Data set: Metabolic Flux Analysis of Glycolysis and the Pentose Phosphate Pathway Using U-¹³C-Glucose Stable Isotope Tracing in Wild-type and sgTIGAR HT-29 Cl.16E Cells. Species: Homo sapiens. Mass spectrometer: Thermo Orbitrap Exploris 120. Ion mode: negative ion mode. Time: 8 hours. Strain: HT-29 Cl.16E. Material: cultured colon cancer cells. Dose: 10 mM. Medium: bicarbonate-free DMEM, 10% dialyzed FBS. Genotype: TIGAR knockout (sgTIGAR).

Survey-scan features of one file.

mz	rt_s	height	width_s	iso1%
201.0710	254	3.6e6	10	-
141.0169	254	3.9e8	4	-
1043.0500	254	7.5e6	9	28
471.0338	254	6.8e6	11	13
636.0431	254	2.0e6	7	-
798.0449	254	1.9e7	9	29
88.5607	254	4.1e6	9	-
920.0457	255	3.5e6	5	-
307.0271	255	6.0e6	11	13
1002.5503	255	4.8e6	6	-
141.0169	255	4.0e8	3	5
203.0821	255	2.0e6	9	-
961.5489	256	2.8e6	6	-
305.0121	256	2.2e6	11	-
963.0526	256	2.9e6	8	-
1014.0287	256	2.6e6	4	39
920.5474	256	2.1e6	8	-
973.0277	256	1.9e6	11	-
141.0169	258	3.7e8	3	-
108.0125	259	5.4e6	2	-
518.0276	259	3.8e6	2	-
354.0215	259	3.2e6	2	-
70.3376	259	8.0e6	3	-
600.0310	259	4.6e6	2	-
190.0155	259	4.3e6	2	-
682.0337	259	3.5e6	3	24
764.0368	259	3.4e6	3	-
436.0247	259	3.0e6	3	-
985.0082	260	5.0e6	12	32
738.9995	260	4.8e6	15	23
574.9935	261	2.9e6	14	15
141.0169	261	3.1e8	5	-
903.0056	261	5.4e6	13	33
656.9964	261	4.4e6	16	18
821.0027	261	5.5e6	13	-
731.0123	262	2.5e6	14	-
142.0203	266	5.7e6	2	-
142.0203	266	5.2e6	1	-
141.0169	267	9.9e7	4	4
118.0510	267	2.0e6	1	-
141.0170	271	3.8e7	2	-
156.0278	271	2.4e6	1	-
74.0248	272	1.5e7	1	3
156.0278	272	3.1e6	2	6
88.0404	272	2.7e6	1	-
118.0510	272	2.6e6	4	-
74.0247	273	1.6e7	1	3
201.0711	273	1.1e7	4	-
145.0619	273	6.9e6	1	3
195.0510	273	5.1e6	4	7
245.0432	273	6.3e6	2	6
251.0633	273	3.7e6	2	-
146.9660	273	3.2e6	4	-
88.0404	273	4.0e6	2	4
145.0619	274	4.1e7	1	-
74.0247	274	1.4e7	2	-
230.0394	274	2.0e7	3	6
74.0248	275	4.5e6	2	-
145.0619	275	5.0e7	2	6
313.1130	275	1.6e7	2	11
127.0513	275	1.0e7	3	6
227.0650	275	3.8e6	3	9
128.0354	275	3.1e6	3	6
109.0408	275	2.0e6	2	8
146.0653	276	2.6e6	2	12
141.0170	276	1.7e7	3	-
201.0711	281	5.9e6	4	-
154.0622	281	1.0e7	4	7
131.0463	281	6.1e6	1	-
195.0510	281	2.3e6	4	-
113.0357	282	3.5e6	2	6
118.0510	282	1.9e6	3	6
285.0816	282	1.9e6	2	15
242.0799	282	4.9e7	3	8
316.1167	282	1.6e7	3	12
131.0462	282	8.0e6	2	7
245.0899	282	2.0e6	3	5
102.0561	282	4.9e6	1	5
104.0353	282	1.3e7	2	-
258.0707	282	3.9e6	2	-
105.0387	282	3.9e6	1	4
261.0807	282	1.9e6	2	25
104.0353	283	1.5e7	1	-
74.0247	283	8.0e6	2	3
104.0353	283	1.8e7	3	0
107.0454	283	5.5e6	2	-
105.0387	283	4.8e6	2	3
234.0699	283	4.8e6	2	24
232.0632	283	3.8e6	2	-
76.0315	283	2.6e6	2	-
231.0598	283	7.4e6	2	-
233.0666	283	2.4e6	2	-
74.0248	284	7.4e6	2	4
189.0129	284	3.8e6	3	-
141.0170	285	8.7e6	2	5
141.0171	287	7.6e6	1	-
74.0248	287	2.4e6	2	-
141.0173	288	7.6e6	1	-
179.0561	288	7.8e7	2	7
239.0772	288	8.6e6	2	9
161.0456	288	8.2e6	2	7
215.0328	288	4.0e6	3	6
87.0087	288	2.3e6	2	3
201.0711	288	2.3e6	3	2
141.0170	290	8.4e6	5	-
141.0170	294	7.4e6	1	-
146.9660	298	2.3e6	18	-
141.0170	299	6.6e6	8	-
292.0804	300	2.1e6	2	2
141.0170	306	3.9e6	2	-
214.0486	307	8.2e7	2	6
299.0262	307	6.4e6	3	6
451.0864	307	5.1e6	2	11
140.0118	307	2.1e6	2	-
296.0517	308	2.2e6	3	8
759.2440	308	2.0e6	2	30
141.0170	311	4.8e6	6	-
146.9660	311	2.2e6	6	-
306.0765	315	2.3e8	3	12
328.0585	315	7.2e6	4	15
288.0660	315	6.1e6	3	12
635.1422	315	4.9e6	3	23
637.1495	315	2.9e6	3	43
191.0197	315	2.1e6	2	9
308.0830	315	7.6e7	3	23
272.0888	315	1.2e7	3	12
274.0956	315	4.0e6	3	21
254.0783	315	3.7e6	3	13
202.0788	315	2.8e6	3	13
290.0728	315	2.2e6	3	24
311.0933	315	9.7e6	3	26
307.0745	315	2.4e6	3	-
330.0652	315	2.2e6	4	27
141.0170	316	3.0e6	2	-
540.0539	320	9.6e6	3	15
545.0706	320	8.8e6	3	15
318.0766	320	6.0e6	3	12
550.0874	320	5.6e6	2	32
667.1187	320	4.5e6	3	25
672.1355	320	2.9e6	3	40
662.1019	321	4.6e6	3	25
130.0420	321	1.9e6	1	-
146.0459	321	2.9e7	1	2
148.0526	321	1.5e7	1	-
102.0561	321	9.7e6	1	-
105.0661	321	2.7e6	1	-
133.0521	321	2.3e6	1	-
193.0264	321	3.9e6	5	-
150.0593	322	3.1e7	1	-
103.0594	322	7.4e6	2	-
132.0488	322	7.2e6	1	-
131.0454	322	5.0e6	1	-
191.0197	322	4.3e6	2	-
104.0628	322	3.1e6	2	-
146.0459	322	1.0e8	2	8
148.0526	322	5.6e7	1	-
128.0354	322	2.8e7	2	7
151.0626	322	2.1e7	2	1
149.0559	322	2.0e7	2	3
102.0561	322	1.8e7	2	-
147.0493	322	8.2e6	2	-
105.0661	322	4.9e6	1	-
133.0521	322	4.7e6	2	-
104.0628	322	3.9e6	1	-
106.0695	322	3.5e6	2	-
315.0810	322	3.4e6	2	14
317.0877	322	3.2e6	2	-
319.0944	322	2.9e6	2	-
320.0978	322	2.2e6	2	-
130.0421	322	1.4e7	2	-
103.0594	322	8.6e6	1	-
90.0471	322	2.0e6	1	-
132.0303	322	2.8e7	1	-
273.0381	322	2.2e7	2	7
134.0369	322	1.4e7	1	-
115.0037	322	3.5e6	1	-
202.0788	322	2.9e6	3	17
100.9336	322	1.9e6	3	-
135.0403	323	2.7e7	1	10
117.0104	323	2.2e6	1	-
118.0138	323	2.2e6	1	-
132.0303	323	5.5e7	2	11
134.0370	323	2.8e7	2	-
88.0404	323	1.3e7	2	-
136.0437	323	1.3e7	2	2
91.0505	323	5.5e6	2	-
115.0037	323	5.2e6	2	10
89.0437	323	4.3e6	2	-
90.0471	324	7.2e6	2	-
290.0598	324	2.8e6	2	-
173.0091	324	2.3e6	1	8
118.0138	324	2.2e6	2	-
291.0631	324	2.0e6	2	-
111.0088	324	3.1e6	4	-
289.0564	324	2.6e6	2	-
287.0497	324	2.4e6	2	25
90.0469	325	1.9e6	2	-
141.0170	327	2.8e6	2	-
141.0169	329	3.0e6	1	5
146.9660	331	2.0e6	8	-
141.0170	332	3.2e6	1	-
117.0194	333	2.9e6	1	-
73.0295	334	2.6e6	2	-
619.1176	336	7.9e7	2	36
614.1008	336	5.9e7	2	13
606.0743	336	3.7e7	2	19
621.1241	336	3.2e7	2	50
611.0909	336	2.7e7	2	-
612.0943	336	2.6e7	2	-
617.1110	336	2.0e7	2	-
613.0976	336	1.9e7	2	-
618.1144	336	1.6e7	2	-
641.0999	336	3.3e6	3	38
636.0829	336	2.3e6	3	26
202.0788	336	2.5e6	2	15
101.0244	336	2.1e6	1	-
191.0197	337	2.0e6	2	-
141.0170	338	2.7e6	3	-
141.0170	339	2.8e6	3	-
147.0299	341	2.2e6	2	9
333.0593	341	1.8e7	2	10
336.0694	341	3.8e6	2	7
78.9590	342	3.8e7	1	-
198.9178	342	3.0e6	1	-
96.9696	342	1.2e8	1	0
176.9359	342	7.3e7	1	-
96.9696	342	1.6e8	1	0
334.8796	342	2.9e6	4	-
390.9003	342	2.1e6	4	-
176.9359	343	1.2e8	2	0
194.9465	343	4.3e7	4	1
158.9254	343	2.2e7	4	-
398.8861	343	2.1e6	4	-
96.9696	343	1.9e8	2	0
78.9590	343	1.1e8	2	-
414.8459	343	1.6e7	4	5
216.9284	343	6.5e6	4	-
292.9234	343	4.6e6	5	-
198.9179	343	4.5e6	4	-
202.0788	343	3.4e6	4	13
512.8228	343	2.9e6	4	-
314.9054	343	5.6e6	5	-
236.9027	343	3.1e6	3	-
278.9496	344	3.2e6	4	-
178.8843	345	2.2e6	6	-
96.9696	345	1.3e8	2	-
78.9590	345	7.0e7	2	-
196.8949	345	1.4e7	5	-
96.9696	346	5.8e7	1	-
78.9591	346	4.0e7	2	-
399.1019	347	2.9e6	2	-
624.1768	347	2.0e6	2	12
196.8949	347	1.2e7	2	-
135.0210	348	6.7e6	1	-
115.0037	348	4.4e6	1	-
137.0277	348	3.1e6	1	-
117.0104	348	2.3e6	1	-
133.0143	348	1.7e7	1	5
118.0138	348	2.8e6	1	-
119.0171	348	1.8e6	2	-
136.0243	349	1.2e7	2	-
117.0104	349	3.9e6	1	-
135.0210	349	1.2e7	1	-
96.9696	349	1.1e7	2	-
115.0037	349	8.5e6	4	14
576.0846	349	3.1e7	2	34
133.0143	349	2.3e7	3	12
571.0678	349	1.7e7	2	13
578.0911	349	1.4e7	2	52
137.0277	349	5.8e6	2	-
118.0138	349	3.9e6	1	-
575.0813	349	3.1e6	2	-
78.9590	350	1.1e7	2	-
118.0138	350	3.8e6	3	-
431.0388	350	1.0e7	2	43
426.0221	350	9.7e6	2	14
210.0285	351	1.0e7	1	5
168.9812	351	3.4e6	2	4
176.9359	351	3.4e6	2	-
191.0197	351	3.3e6	1	-
193.0264	351	2.5e6	1	22
78.9590	351	4.1e7	1	0
78.9590	351	4.1e7	1	0
133.0144	351	1.9e7	2	-
96.9696	351	1.3e7	2	-
421.0643	351	8.9e6	2	8
289.9949	351	3.7e6	2	5
632.1001	351	3.7e6	2	15
118.0139	351	3.3e6	2	-
192.0180	351	2.9e6	2	4
843.1358	351	2.2e6	2	19
96.9696	351	1.2e7	1	-
191.0197	351	3.9e6	1	-
265.0426	351	2.6e6	3	-
120.9809	351	1.9e6	2	-
78.9590	352	3.2e7	1	-
193.0264	352	2.8e6	1	-
96.9696	352	9.0e6	2	-
78.9590	352	1.3e7	1	-
117.0103	352	2.5e6	1	-
191.0197	353	4.0e6	2	10
193.0264	353	3.4e6	2	17
117.0104	354	2.2e6	4	-
137.0277	355	2.6e6	3	-
86.0328	355	2.3e6	1	-
265.0426	356	1.9e6	3	-
130.0227	356	2.8e6	2	-
78.9591	356	2.5e6	2	-
86.0328	357	2.5e6	1	-
135.0210	358	3.9e6	2	-
117.0104	359	2.3e6	2	-
135.0210	360	8.7e6	1	-
78.9590	360	7.0e6	3	-
78.9590	360	9.4e6	1	-
96.9696	360	2.9e6	5	-
137.0277	360	4.7e6	2	-
191.0197	360	2.5e6	2	-
115.0038	361	7.3e6	2	13
189.0517	361	6.1e6	1	-
133.0143	361	2.2e7	2	12
168.0431	361	3.1e7	5	4
78.9590	361	1.3e7	1	-
136.0243	361	1.1e7	6	1
135.0210	361	1.1e7	4	-
242.0799	361	9.4e6	5	8
115.0037	361	8.2e6	2	-
137.0277	361	5.2e6	5	-
117.0104	361	3.9e6	2	-
189.0517	361	1.0e7	1	9
608.2120	361	2.9e6	4	19
191.0197	361	2.6e6	1	-
193.0264	361	2.2e6	2	-
791.2780	361	1.9e6	4	27
119.0171	361	1.9e6	2	2
78.9591	362	1.3e7	1	-
117.0104	362	4.0e6	5	-
118.0138	362	3.8e6	8	1
203.0674	362	2.2e6	2	9
78.9590	363	1.2e7	2	-
132.0303	364	1.9e6	2	12
78.9590	364	9.6e6	2	-
115.0038	364	5.5e6	2	-
141.0170	365	1.9e6	4	-
117.0104	367	1.9e6	2	-
78.9591	368	4.4e6	5	-
96.9696	368	2.4e6	4	-
265.0426	368	4.4e6	3	-
191.0197	370	7.9e6	1	10
193.0264	370	6.3e6	1	19
111.0088	370	3.0e6	1	-
195.0331	370	2.7e6	1	-
196.0365	370	2.1e6	1	-
96.9601	371	4.8e7	1	0
96.9601	371	6.1e7	1	0
194.9275	371	1.4e7	1	0
216.9094	371	1.9e6	2	-
96.9601	371	5.3e7	1	0
191.0197	372	7.2e6	1	9
193.0264	372	5.5e6	1	19
111.0088	372	2.9e6	1	-
195.0331	372	2.4e6	1	-
196.0365	372	2.0e6	1	-
136.0243	373	2.7e6	4	-
133.0143	373	5.5e6	4	11
193.0264	376	5.0e6	2	-
78.9590	376	3.0e6	2	-
191.0197	377	6.3e6	2	-
201.0255	377	4.7e6	5	6
532.9746	377	1.9e6	4	-
134.0473	377	6.3e6	4	-
263.4753	377	4.2e6	4	24
426.0221	377	3.3e6	5	15
133.0143	377	2.2e6	3	-
415.9307	377	2.1e6	4	13
511.0052	377	3.9e7	4	43
505.9884	377	3.6e7	4	13
592.9958	377	8.7e6	4	55
587.9790	377	7.5e6	4	29
431.0389	377	3.8e6	4	40
397.9201	377	3.7e6	4	13
111.0088	377	2.7e6	8	-
392.9033	377	2.2e6	4	18
519.4815	377	2.2e6	3	64
196.0365	377	1.9e6	4	-
217.0030	377	1.9e6	6	8
191.0197	377	6.9e6	2	-
265.9837	377	5.1e6	4	50
195.0331	378	2.4e6	8	-
510.0019	378	1.9e6	5	-
193.0264	378	5.4e6	5	20
191.0197	380	6.3e6	1	12
191.0197	380	5.9e6	6	-
193.0264	382	4.3e6	2	-
133.0143	384	2.3e6	6	-
193.0264	385	3.3e6	3	-
133.0143	386	2.4e6	1	-
133.0143	387	2.3e6	2	-
193.0264	391	2.3e6	2	-
193.0264	394	7.6e6	2	-
196.0365	394	3.3e6	2	-
